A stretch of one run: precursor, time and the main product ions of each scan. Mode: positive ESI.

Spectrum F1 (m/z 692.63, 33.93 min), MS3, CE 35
198.2043 = 4
414.4614 = 8
470.2928 = 15
479.2153 = 5
531.6164 = 5
581.5840 = 13
591.4723 = 6
594.5829 = 13
595.6201 = 96
596.3544 = 6
614.5591 = 11
615.6991 = 9
628.7015 = 9
630.5377 = 12
644.0961 = 100
644.8754 = 5
648.8653 = 4
678.5695 = 38

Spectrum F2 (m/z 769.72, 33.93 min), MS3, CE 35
323.2247 = 14
479.4590 = 15
484.4371 = 9
499.1769 = 17
550.4685 = 20
575.9994 = 10
581.8773 = 13
595.6277 = 65
623.0856 = 9
624.3806 = 11
636.9528 = 10
672.4732 = 100
673.1255 = 41
720.9722 = 48
721.6817 = 41
734.0435 = 11
755.7114 = 85
760.5328 = 18

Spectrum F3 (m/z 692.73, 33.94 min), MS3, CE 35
401.0383 = 14
476.8810 = 11
479.4243 = 13
518.5369 = 35
547.1021 = 27
574.3233 = 11
582.0734 = 16
595.3599 = 41
596.1381 = 40
614.7064 = 9
630.1442 = 9
637.0516 = 14
644.1954 = 100
644.9888 = 15
670.5350 = 8
671.1967 = 17
678.8220 = 64
683.9929 = 22

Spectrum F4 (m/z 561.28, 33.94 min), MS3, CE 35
213.1284 = 8
270.2280 = 6
291.9926 = 5
310.3481 = 13
349.1624 = 23
367.3022 = 81
407.2335 = 100
446.3544 = 26
464.4616 = 29
474.2097 = 7

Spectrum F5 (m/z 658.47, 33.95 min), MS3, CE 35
213.3032 = 24
310.2925 = 87
349.3344 = 22
407.3738 = 30
418.3947 = 3
442.2754 = 7
464.4444 = 32
465.6442 = 4
474.3249 = 3
525.6039 = 11
543.3661 = 17
545.7264 = 3
561.4110 = 100
562.1906 = 8
571.4888 = 40
572.5372 = 12

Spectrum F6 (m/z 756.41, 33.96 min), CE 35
254.1037 = 16
367.2598 = 29
407.3519 = 27
464.4554 = 32
561.3697 = 66
562.3360 = 33
569.2916 = 22
602.1039 = 14
621.7026 = 46
633.9048 = 14
658.4744 = 24
659.5800 = 27
666.0322 = 53
698.7236 = 100
699.5878 = 34
707.6227 = 34
711.9111 = 19
717.5698 = 82

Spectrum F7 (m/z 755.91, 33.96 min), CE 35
349.2865 = 13
367.3624 = 22
407.2762 = 69
408.3467 = 16
446.4500 = 18
464.3980 = 36
561.4175 = 87
562.5090 = 24
601.1395 = 25
621.4490 = 43
622.0578 = 14
633.6105 = 39
658.4323 = 90
659.5361 = 32
670.1861 = 16
698.6640 = 100
711.1387 = 13
717.4261 = 40

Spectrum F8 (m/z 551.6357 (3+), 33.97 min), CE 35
270.1975 = 6
367.3497 = 5
397.3470 = 8
429.7001 = 31
461.9755 = 29
489.8248 = 12
494.2414 = 5
513.4307 = 28
522.3268 = 6
595.5495 = 8
644.0542 = 23
688.1109 = 4
692.6837 = 64
734.1758 = 71
741.2022 = 7
743.1915 = 36
744.1496 = 12
769.6347 = 100

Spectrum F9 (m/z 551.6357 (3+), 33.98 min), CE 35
270.1443 = 10
397.2187 = 10
429.6525 = 56
462.0208 = 32
489.9082 = 15
494.7264 = 6
513.5033 = 57
543.5993 = 7
595.8502 = 14
644.0969 = 36
692.7014 = 100
693.5325 = 8
734.2249 = 81
734.9813 = 17
743.0645 = 23
743.7421 = 29
769.4753 = 79
770.2531 = 97

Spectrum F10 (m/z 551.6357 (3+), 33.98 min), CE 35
270.2137 = 7
367.3199 = 9
397.3647 = 18
429.7870 = 43
462.1584 = 43
489.7996 = 16
494.4894 = 14
513.4409 = 31
643.9663 = 14
644.6891 = 13
692.7162 = 72
693.6669 = 16
734.2894 = 77
735.1060 = 10
742.8981 = 19
743.6921 = 24
769.6857 = 100
770.6039 = 30

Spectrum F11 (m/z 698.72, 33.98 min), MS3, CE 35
189.7106 = 7
463.3556 = 9
464.4423 = 7
477.0007 = 10
524.2852 = 35
525.3602 = 10
552.7191 = 6
601.4202 = 49
602.0962 = 41
628.0508 = 7
641.6200 = 11
650.0622 = 100
650.8546 = 11
657.5502 = 8
668.4645 = 10
682.3691 = 8
684.4848 = 11
685.6694 = 22

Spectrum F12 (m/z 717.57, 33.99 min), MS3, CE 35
390.5463 = 6
443.3898 = 6
466.7747 = 17
482.3565 = 11
601.5854 = 100
653.1797 = 48
661.5376 = 5

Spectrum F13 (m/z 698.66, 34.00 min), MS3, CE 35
311.7383 = 3
321.6958 = 4
463.1794 = 6
504.9971 = 10
524.7206 = 18
534.4261 = 4
582.1105 = 4
592.3871 = 10
601.7039 = 61
602.4860 = 6
636.1189 = 23
649.9976 = 100
655.6781 = 22
664.6557 = 8
665.6240 = 18
682.4223 = 5
684.8753 = 10
690.1121 = 11

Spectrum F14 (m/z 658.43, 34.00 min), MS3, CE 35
213.1896 = 29
252.2054 = 8
252.9695 = 5
310.1530 = 79
321.2533 = 9
349.1766 = 27
367.2638 = 3
377.2858 = 3
407.2020 = 100
446.4714 = 11
464.4015 = 22
543.5395 = 11
561.3051 = 75
571.3624 = 62
572.3742 = 4
640.5213 = 14
641.4911 = 15

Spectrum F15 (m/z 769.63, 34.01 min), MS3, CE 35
252.2027 = 6
278.3797 = 8
349.2380 = 5
363.2874 = 7
446.4526 = 7
461.5459 = 8
479.7787 = 7
575.4379 = 15
595.4946 = 24
596.1693 = 12
623.9914 = 9
629.3755 = 8
644.4855 = 19
672.7176 = 74
683.1114 = 6
707.4370 = 8
720.9413 = 100
721.8266 = 21

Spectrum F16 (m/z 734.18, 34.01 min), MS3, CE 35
622.0435 = 2
642.5292 = 2
676.6661 = 100

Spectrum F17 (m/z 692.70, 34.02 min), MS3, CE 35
349.2885 = 13
414.3360 = 6
437.2431 = 9
479.6595 = 13
480.4849 = 6
517.3092 = 5
518.4266 = 22
547.0949 = 8
581.9849 = 6
595.6203 = 100
596.4634 = 16
630.1685 = 10
636.0533 = 6
644.1226 = 72
644.9453 = 11
672.0963 = 4
679.1202 = 40
683.9984 = 9

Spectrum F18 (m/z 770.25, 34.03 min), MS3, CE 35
414.3541 = 9
437.4354 = 8
479.4644 = 9
498.3682 = 28
511.2928 = 8
543.6009 = 7
550.4294 = 19
596.0867 = 23
608.2064 = 16
624.4318 = 14
658.7310 = 21
672.6489 = 100
673.4825 = 8
694.3949 = 8
721.0919 = 58
721.7944 = 36
755.7371 = 78
756.6728 = 15

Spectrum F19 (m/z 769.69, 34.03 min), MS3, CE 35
349.3929 = 9
350.5067 = 8
449.9460 = 9
479.2308 = 18
484.3250 = 14
498.6824 = 29
513.0362 = 8
595.6128 = 13
624.1419 = 8
629.9971 = 11
672.7343 = 42
673.6325 = 23
704.2302 = 8
707.0633 = 10
721.1959 = 100
722.1557 = 26
755.6794 = 36
760.4028 = 37

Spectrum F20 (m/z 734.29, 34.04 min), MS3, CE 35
381.9767 = 3
579.3188 = 2
668.5855 = 3
676.7294 = 100
677.5405 = 7

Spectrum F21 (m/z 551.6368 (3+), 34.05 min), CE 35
270.2407 = 7
367.2019 = 6
397.2104 = 8
429.6241 = 28
462.0384 = 32
489.9330 = 10
513.4064 = 28
595.5506 = 6
643.9103 = 22
644.6035 = 19
692.6795 = 55
693.6438 = 6
734.1832 = 52
735.1683 = 8
743.1481 = 27
744.0786 = 10
769.7202 = 100
770.5027 = 16

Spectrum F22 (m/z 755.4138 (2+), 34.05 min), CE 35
407.3543 = 54
464.3348 = 39
561.4705 = 65
601.2424 = 39
621.7226 = 32
633.5741 = 29
658.4235 = 100
659.5308 = 40
698.6290 = 67
717.2591 = 61
852.7955 = 87
901.2896 = 63
902.1058 = 29
949.9288 = 58
950.6933 = 65
1047.7395 = 32
1048.6699 = 25
1075.3689 = 67

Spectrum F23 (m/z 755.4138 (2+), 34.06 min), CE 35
310.2437 = 23
407.2794 = 85
446.2534 = 27
464.2291 = 43
561.4364 = 66
601.0900 = 19
621.5777 = 33
658.4367 = 100
698.4369 = 31
717.3156 = 27
852.5007 = 73
901.3724 = 67
950.0010 = 53
950.7488 = 51
998.4338 = 25
1047.6383 = 33
1075.1831 = 41
1257.8439 = 19

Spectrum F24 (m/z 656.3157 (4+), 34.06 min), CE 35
575.5955 = 6
630.8299 = 2
637.4450 = 3
643.9100 = 3
680.6812 = 2
788.5135 = 2
794.5182 = 100

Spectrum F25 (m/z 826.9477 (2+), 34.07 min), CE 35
550.4139 = 74
551.3890 = 51
561.3355 = 12
693.1501 = 34
743.6105 = 25
756.3320 = 16
770.0800 = 54
792.2872 = 24
898.5952 = 21
899.6040 = 17
995.5875 = 13
996.5892 = 17
1103.6707 = 63
1104.6471 = 100
1105.5879 = 52
1106.5439 = 12
1190.7598 = 13
1287.7966 = 17

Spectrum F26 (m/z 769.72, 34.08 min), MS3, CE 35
419.2311 = 5
479.2943 = 7
480.6186 = 5
498.8121 = 9
561.6152 = 9
581.1703 = 6
595.7568 = 23
623.8452 = 26
624.5381 = 9
657.4807 = 5
672.7007 = 100
707.2934 = 10
721.1104 = 57
740.9570 = 10
748.5214 = 6
755.5916 = 57
756.3489 = 5
760.5387 = 20

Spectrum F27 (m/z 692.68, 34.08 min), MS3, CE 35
349.4503 = 3
378.8082 = 3
421.4962 = 6
437.2923 = 6
462.4903 = 3
479.5911 = 8
498.9285 = 4
518.9001 = 11
547.2673 = 7
595.5927 = 18
596.2254 = 4
635.6945 = 5
636.6397 = 7
644.1998 = 100
644.9573 = 4
678.4737 = 12
679.2573 = 16
683.4875 = 3

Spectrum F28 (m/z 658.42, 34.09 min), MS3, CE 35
252.2426 = 6
310.2059 = 100
349.2109 = 69
390.7659 = 17
407.2543 = 77
464.4851 = 75
543.3957 = 31
561.4650 = 99
562.4667 = 7
571.4392 = 58
572.5766 = 26
640.2159 = 16

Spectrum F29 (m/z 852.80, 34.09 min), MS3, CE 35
453.2704 = 28
499.0187 = 29
508.2173 = 43
561.2172 = 38
572.7263 = 11
658.5182 = 21
746.5693 = 22
756.1707 = 79
813.3993 = 15
821.5438 = 20
838.7438 = 100
843.6823 = 14

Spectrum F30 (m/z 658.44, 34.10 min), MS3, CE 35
213.0774 = 25
252.2933 = 14
310.2612 = 87
349.2039 = 33
407.3257 = 32
420.0576 = 7
446.4629 = 34
464.5340 = 51
474.3754 = 17
543.4633 = 15
560.4924 = 26
561.5437 = 100
571.4065 = 66
640.3953 = 16

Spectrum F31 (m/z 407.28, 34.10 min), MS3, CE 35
213.1623 = 47
310.1591 = 100

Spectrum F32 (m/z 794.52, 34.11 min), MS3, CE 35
532.5712 = 14
569.5479 = 11
575.6603 = 14
625.7368 = 10
631.6990 = 18
662.9622 = 9
668.7626 = 10
674.4564 = 45
675.2602 = 16
680.6657 = 89
696.6534 = 15
710.4178 = 29
719.1937 = 100
721.8312 = 16
733.6029 = 15
737.5516 = 11
745.6296 = 66
782.6010 = 45

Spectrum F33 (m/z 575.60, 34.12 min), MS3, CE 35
266.8597 = 21
311.8644 = 10
485.6335 = 100

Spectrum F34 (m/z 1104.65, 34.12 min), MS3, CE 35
465.2998 = 23
561.4318 = 33
562.4340 = 68
658.3225 = 27
659.5505 = 31
719.8215 = 11
755.6633 = 42
756.5194 = 43
777.5837 = 13
794.5735 = 16
813.1636 = 16
909.6178 = 27
910.5566 = 98
920.7601 = 14
989.6045 = 19
1006.5896 = 25
1007.5569 = 100
1086.5176 = 21

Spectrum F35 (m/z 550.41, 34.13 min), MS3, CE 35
308.1859 = 20
323.1562 = 26
340.3536 = 46
382.3050 = 56
419.6210 = 22
437.2834 = 94
462.3123 = 44
463.4099 = 35
480.3055 = 28
490.5728 = 80
505.3615 = 51
506.8787 = 21
508.3849 = 51
522.4801 = 100
523.4944 = 54
532.4445 = 70
533.3763 = 91
534.5748 = 23

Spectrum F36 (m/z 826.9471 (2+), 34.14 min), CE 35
550.4576 = 59
551.3595 = 9
561.4456 = 14
644.0112 = 7
658.4487 = 8
692.4308 = 17
693.0898 = 7
741.1193 = 9
743.0751 = 19
769.6552 = 36
791.8608 = 9
898.6793 = 22
995.6616 = 15
1092.5137 = 10
1103.6249 = 100
1104.6556 = 43
1189.7959 = 10
1286.5858 = 12

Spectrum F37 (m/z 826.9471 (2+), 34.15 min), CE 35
464.3013 = 9
550.3922 = 78
551.4114 = 20
561.4713 = 16
658.3166 = 10
692.6736 = 21
742.9804 = 13
755.4103 = 12
769.7416 = 27
791.6780 = 22
898.5848 = 25
995.5560 = 11
1092.6709 = 10
1103.6226 = 100
1104.6683 = 55
1105.6688 = 9
1189.7903 = 10
1286.6869 = 10

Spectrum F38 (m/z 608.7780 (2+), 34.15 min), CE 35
436.7056 = 35
454.5027 = 35
519.2130 = 50
552.5311 = 100
571.8987 = 46
580.1841 = 45
584.6890 = 34
589.9652 = 74
590.8718 = 37
680.5983 = 66
681.6533 = 41
704.7725 = 40
715.4360 = 35
747.7927 = 39
753.5933 = 58
809.6726 = 42
926.3940 = 43
1030.7261 = 35

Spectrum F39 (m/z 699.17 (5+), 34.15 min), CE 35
660.2343 = 8
661.4519 = 86
678.4924 = 15
686.6135 = 40
687.2374 = 33
822.3680 = 9
826.6442 = 100
1885.4382 = 13
1899.7115 = 13
1908.7513 = 10
1913.6725 = 37
1914.3458 = 28
1929.3993 = 26
1933.3264 = 53
1959.9628 = 38
1961.3912 = 23
1977.6200 = 35
1992.5145 = 25

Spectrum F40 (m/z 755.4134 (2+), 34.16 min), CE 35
367.2755 = 21
407.3114 = 100
464.3461 = 47
561.4056 = 95
633.4907 = 38
658.4137 = 97
698.5211 = 92
711.3188 = 22
717.2839 = 60
737.2842 = 24
852.5325 = 50
853.1454 = 30
901.2621 = 78
949.8126 = 52
950.7051 = 45
1047.5104 = 42
1075.6484 = 46
1144.7904 = 27

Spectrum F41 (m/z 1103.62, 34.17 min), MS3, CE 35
349.4454 = 5
367.1850 = 24
446.2415 = 3
464.3781 = 20
543.2040 = 11
561.3564 = 100
640.4587 = 8
658.4741 = 36
755.4363 = 57
794.6167 = 9
806.6464 = 5
812.4656 = 13
909.5125 = 83
919.4939 = 5
920.1079 = 3
988.6907 = 13
1006.5032 = 62
1085.7532 = 12

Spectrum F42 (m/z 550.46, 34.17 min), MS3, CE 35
270.2490 = 7
340.1412 = 11
365.3488 = 10
378.2525 = 10
382.3251 = 33
394.2273 = 21
411.4731 = 8
421.1502 = 8
436.6410 = 11
437.4149 = 47
463.6295 = 9
479.2973 = 27
490.5197 = 26
505.4291 = 41
508.3802 = 27
522.4291 = 100
532.4238 = 32
533.4372 = 83

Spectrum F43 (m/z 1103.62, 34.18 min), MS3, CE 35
464.1904 = 33
515.5055 = 9
543.4269 = 14
561.4807 = 77
600.6295 = 5
640.4641 = 6
658.6077 = 22
693.3069 = 6
755.5251 = 26
794.7766 = 9
812.1791 = 22
872.4690 = 5
909.6063 = 100
988.7013 = 9
1006.7659 = 72
1016.7031 = 11
1068.4023 = 9
1085.6259 = 4

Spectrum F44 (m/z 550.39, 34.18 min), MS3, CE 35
168.8843 = 4
248.2356 = 6
322.1924 = 8
382.6803 = 3
406.3905 = 2
437.2930 = 31
463.3949 = 10
479.3038 = 4
505.4042 = 12
516.3865 = 8
522.6152 = 100
532.6810 = 8
533.4401 = 66
534.5162 = 9

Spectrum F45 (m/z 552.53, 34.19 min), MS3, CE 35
184.9771 = 8
237.4011 = 13
255.0784 = 42
265.0540 = 9
280.2831 = 52
298.1577 = 44
369.6563 = 42
397.2253 = 100
415.0424 = 78
437.8165 = 10
440.1701 = 26
455.3004 = 55
506.8080 = 35
534.3145 = 64
543.0988 = 80

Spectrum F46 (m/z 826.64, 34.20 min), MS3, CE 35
339.3810 = 22
371.3904 = 5
515.4532 = 8
559.8549 = 32
585.1236 = 4
632.8475 = 8
633.5223 = 7
641.4734 = 16
669.1186 = 11
680.1638 = 48
689.5901 = 7
736.6448 = 100
737.3524 = 5
752.8275 = 25
760.1718 = 20
780.5900 = 21
784.5381 = 80
785.4379 = 11

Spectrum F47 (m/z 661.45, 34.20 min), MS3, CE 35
243.9486 = 12
452.7808 = 17
478.3053 = 13
527.5431 = 31
540.7360 = 14
624.4274 = 100
628.5208 = 5
629.6293 = 18
641.5804 = 23

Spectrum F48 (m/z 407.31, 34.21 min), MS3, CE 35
213.1724 = 60
310.2903 = 100

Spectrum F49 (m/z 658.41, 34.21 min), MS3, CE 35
213.0943 = 22
234.2089 = 3
252.4330 = 19
276.4665 = 6
310.3674 = 93
349.3346 = 22
407.4642 = 59
446.4081 = 29
447.3326 = 8
464.3301 = 35
518.0629 = 11
543.5970 = 36
561.5117 = 100
571.3481 = 66
640.2557 = 62

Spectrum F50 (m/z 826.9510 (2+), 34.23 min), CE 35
464.3677 = 11
550.4778 = 52
551.4223 = 14
561.4279 = 10
644.1536 = 8
658.2978 = 17
672.8328 = 9
692.7061 = 37
742.9301 = 15
755.3123 = 10
769.6947 = 35
898.5559 = 29
995.7952 = 13
1103.5776 = 100
1104.5856 = 43
1189.7256 = 15
1286.8582 = 18
1485.1398 = 8

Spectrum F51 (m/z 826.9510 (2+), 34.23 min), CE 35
367.3127 = 9
550.4280 = 62
551.4835 = 23
561.3537 = 20
658.5116 = 11
692.5816 = 13
693.1921 = 9
743.1486 = 17
769.6492 = 30
770.6046 = 8
791.7613 = 8
898.6038 = 25
899.6617 = 11
995.6335 = 14
1092.7361 = 12
1103.6353 = 100
1104.7041 = 55
1105.7195 = 9

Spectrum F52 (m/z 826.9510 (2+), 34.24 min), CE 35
550.4107 = 81
551.3990 = 24
561.4613 = 17
595.6821 = 9
658.5030 = 10
692.7730 = 35
743.2577 = 33
755.5178 = 12
769.7398 = 25
770.4359 = 10
898.5381 = 20
899.6755 = 12
995.6123 = 16
1103.6348 = 100
1104.6455 = 63
1105.6721 = 17
1286.6798 = 10
1485.8304 = 9

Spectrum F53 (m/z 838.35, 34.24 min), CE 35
425.9119 = 14
443.2563 = 45
525.3340 = 58
542.3125 = 95
624.2896 = 48
640.3427 = 23
657.3673 = 100
739.0760 = 14
766.8757 = 15
768.7057 = 19
789.2233 = 29
789.9916 = 15
791.8257 = 36
803.4329 = 25
818.9249 = 16
820.2866 = 31
821.3965 = 35
829.3266 = 14

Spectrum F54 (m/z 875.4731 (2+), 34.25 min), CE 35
407.2320 = 19
550.3461 = 84
721.3382 = 15
769.7895 = 11
791.8682 = 38
795.0218 = 15
818.1801 = 16
821.0472 = 13
821.9723 = 20
840.7734 = 11
861.6245 = 26
907.9159 = 17
943.5217 = 10
1023.8047 = 10
1086.2742 = 11
1200.5939 = 100
1201.6366 = 74
1343.8048 = 48

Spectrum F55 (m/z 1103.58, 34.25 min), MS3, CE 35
367.3114 = 60
458.2876 = 5
464.3311 = 51
543.3739 = 35
561.4271 = 36
600.5539 = 10
622.7074 = 7
658.7417 = 4
755.5085 = 64
794.6147 = 12
812.4562 = 30
909.3278 = 50
988.4875 = 9
1006.5823 = 100

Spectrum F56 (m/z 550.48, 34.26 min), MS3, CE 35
225.9409 = 19
285.2064 = 21
322.1490 = 17
340.4661 = 11
366.3738 = 50
382.3295 = 32
394.0839 = 18
437.2504 = 87
438.4396 = 21
462.6692 = 30
480.0561 = 33
489.4472 = 13
505.6949 = 44
508.3394 = 71
522.4425 = 61
523.5192 = 24
532.4247 = 28
533.3948 = 100

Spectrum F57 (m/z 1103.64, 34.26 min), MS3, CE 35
367.0627 = 17
367.6789 = 6
458.3987 = 4
464.4350 = 28
561.3790 = 69
658.3613 = 22
679.2648 = 6
715.1725 = 5
755.4092 = 49
794.7099 = 6
812.6997 = 12
816.5284 = 5
909.5410 = 100
919.7545 = 5
988.5406 = 19
1006.4985 = 50
1007.1785 = 8
1085.5647 = 12

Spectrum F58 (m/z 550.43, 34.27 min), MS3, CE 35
323.2564 = 15
365.2192 = 8
382.3678 = 41
394.4308 = 37
411.3254 = 10
436.3540 = 15
437.2889 = 43
479.1954 = 27
480.3582 = 7
488.2838 = 14
489.5560 = 7
505.5820 = 19
506.4077 = 21
508.2991 = 31
522.4422 = 100
532.5448 = 47
533.3774 = 38
534.2878 = 9

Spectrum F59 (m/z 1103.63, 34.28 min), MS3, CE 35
367.0634 = 14
464.5812 = 18
513.4823 = 3
543.5373 = 5
561.4475 = 100
612.2095 = 12
612.8977 = 4
640.4944 = 14
658.3878 = 14
755.4367 = 4
812.2878 = 22
873.4202 = 9
891.6168 = 7
909.5588 = 22
988.5216 = 13
1006.4148 = 60
1085.7312 = 17

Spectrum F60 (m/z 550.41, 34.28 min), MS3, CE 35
225.9688 = 15
248.1872 = 15
382.1799 = 55
393.5792 = 12
394.5302 = 34
411.1864 = 15
433.5540 = 16
437.4504 = 99
461.0017 = 11
462.4732 = 11
479.4189 = 47
505.5122 = 40
507.8896 = 14
508.5717 = 21
509.6511 = 19
522.4473 = 99
532.3614 = 54
533.4714 = 100

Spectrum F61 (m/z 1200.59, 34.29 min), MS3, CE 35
359.2405 = 7
561.4110 = 22
582.3254 = 24
658.5583 = 74
697.7149 = 7
732.1449 = 35
755.7285 = 26
794.6196 = 100
852.7290 = 37
891.2773 = 9
909.5283 = 3
1006.5569 = 44
1103.5804 = 49
1182.6774 = 32

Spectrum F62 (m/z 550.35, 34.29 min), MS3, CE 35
248.3438 = 11
249.3617 = 34
266.4717 = 30
276.0373 = 14
382.2063 = 27
394.3769 = 50
437.3338 = 81
438.4777 = 18
463.2377 = 19
479.0851 = 37
480.4731 = 26
490.1773 = 18
505.3367 = 26
508.4854 = 11
522.3287 = 100
523.2512 = 15
532.8561 = 65
533.5074 = 33

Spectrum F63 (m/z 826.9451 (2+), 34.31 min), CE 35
437.2757 = 18
550.4643 = 94
643.7037 = 24
693.1738 = 19
769.9455 = 58
845.3783 = 23
898.9333 = 30
909.7722 = 15
949.8774 = 23
977.5002 = 15
1047.4003 = 15
1092.6094 = 14
1103.6565 = 100
1104.6841 = 49
1189.7838 = 19
1286.8019 = 23
1287.8698 = 18
1484.4938 = 24

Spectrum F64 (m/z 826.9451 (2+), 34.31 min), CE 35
550.3881 = 71
551.4415 = 17
561.3417 = 11
658.3585 = 13
692.4247 = 16
693.1926 = 18
741.2927 = 8
743.1825 = 17
769.7246 = 37
770.5552 = 8
792.2489 = 9
898.5369 = 18
995.5674 = 15
1092.6548 = 13
1103.5868 = 100
1104.6013 = 63
1105.7543 = 10
1189.7653 = 8

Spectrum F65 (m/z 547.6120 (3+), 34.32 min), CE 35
187.0144 = 5
414.3966 = 3
456.7714 = 4
480.0427 = 2
487.1434 = 2
498.8453 = 6
509.6373 = 5
532.4901 = 4
537.6937 = 2
574.6826 = 3
592.6038 = 3
631.6637 = 9
656.5187 = 12
705.2788 = 5
714.2313 = 100
715.0527 = 9
724.9789 = 5
738.7290 = 5

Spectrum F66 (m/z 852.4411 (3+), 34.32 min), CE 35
526.3820 = 7
758.1509 = 3
789.4706 = 6
795.3005 = 35
808.2641 = 14
814.3250 = 100
814.9674 = 4
951.1880 = 6
951.9354 = 5
1015.7852 = 85
1128.4045 = 20
1192.1531 = 5
1220.8270 = 4
1971.1039 = 4
1975.5406 = 22
1985.4329 = 15
1989.4200 = 6
1995.3284 = 8

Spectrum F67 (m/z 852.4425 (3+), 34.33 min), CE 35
354.1592 = 4
526.3421 = 5
789.2642 = 6
795.1058 = 15
795.7137 = 27
808.2877 = 5
814.3973 = 99
815.4494 = 5
893.6255 = 6
951.2476 = 5
1015.8108 = 88
1016.6457 = 9
1128.4664 = 25
1192.5059 = 12
1681.5685 = 5
1914.8357 = 4
1961.7189 = 100
1992.7750 = 5

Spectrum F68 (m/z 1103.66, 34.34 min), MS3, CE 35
367.3115 = 9
418.5354 = 6
446.2667 = 4
464.3966 = 11
543.4556 = 27
561.4806 = 100
583.3627 = 6
640.5052 = 11
658.3828 = 34
737.1542 = 7
755.3660 = 26
776.4550 = 11
794.4771 = 19
812.5178 = 14
909.5923 = 95
988.3917 = 23
1006.6597 = 74
1085.5815 = 10

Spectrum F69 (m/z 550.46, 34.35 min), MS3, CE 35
227.0634 = 6
249.9331 = 25
382.3577 = 25
394.3655 = 11
411.5863 = 5
420.0917 = 11
436.1782 = 8
437.2719 = 61
438.4745 = 14
462.4571 = 13
479.3977 = 16
490.4931 = 11
505.3657 = 18
508.4478 = 28
522.2523 = 100
523.3887 = 11
532.5748 = 42
533.4327 = 16

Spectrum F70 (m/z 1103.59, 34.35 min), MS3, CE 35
367.3800 = 10
446.4376 = 13
464.4269 = 47
561.3795 = 100
658.5791 = 2
679.5063 = 12
755.5038 = 54
812.3553 = 28
831.8922 = 2
894.3082 = 21
909.5372 = 39
919.4510 = 7
988.7035 = 11
1006.6208 = 20
1042.0374 = 9
1046.3615 = 3
1085.4318 = 13

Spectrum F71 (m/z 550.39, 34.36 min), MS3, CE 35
211.2529 = 17
248.2988 = 10
323.2646 = 10
354.2576 = 10
382.3156 = 51
394.2466 = 35
421.5100 = 31
436.3865 = 16
437.4018 = 72
438.5953 = 13
479.4389 = 32
505.2603 = 68
508.4440 = 52
522.5007 = 70
523.5078 = 14
532.3601 = 62
533.3945 = 100
534.4459 = 12

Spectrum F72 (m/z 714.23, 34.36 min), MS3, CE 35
381.2913 = 8
411.2534 = 11
436.3077 = 6
574.3201 = 6
574.9299 = 10
575.5401 = 8
589.4485 = 8
607.1552 = 8
622.5529 = 23
623.6541 = 25
631.4084 = 100
632.0401 = 86
640.7822 = 24
656.7396 = 76
657.5667 = 10
692.3311 = 27
705.1608 = 25
706.0228 = 34

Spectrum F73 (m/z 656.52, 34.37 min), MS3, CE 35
378.2539 = 14
381.5013 = 10
417.3489 = 15
456.4901 = 6
465.1794 = 5
474.1667 = 6
475.4151 = 8
509.9426 = 9
531.7278 = 45
564.7531 = 31
565.4732 = 18
571.4336 = 6
574.2214 = 100
582.9702 = 19
629.9557 = 12
638.2704 = 22
639.0599 = 29
647.8501 = 66

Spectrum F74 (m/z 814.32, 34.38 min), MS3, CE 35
434.3615 = 19
439.0018 = 37
469.9116 = 100
509.2149 = 16
519.0408 = 12
550.3250 = 48
566.8179 = 45
580.2842 = 30
606.9178 = 13
615.5585 = 46
649.8887 = 35
655.3768 = 91
658.3500 = 14
663.9324 = 17
673.6611 = 17
703.5554 = 35
752.1728 = 59
758.2238 = 19

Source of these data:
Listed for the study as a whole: food metagenome, blank sample
Mass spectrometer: LTQ-FT (Thermo Fisher Scientific)
This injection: organism: food metagenome; food: Pork sausage Vienna
Dataset: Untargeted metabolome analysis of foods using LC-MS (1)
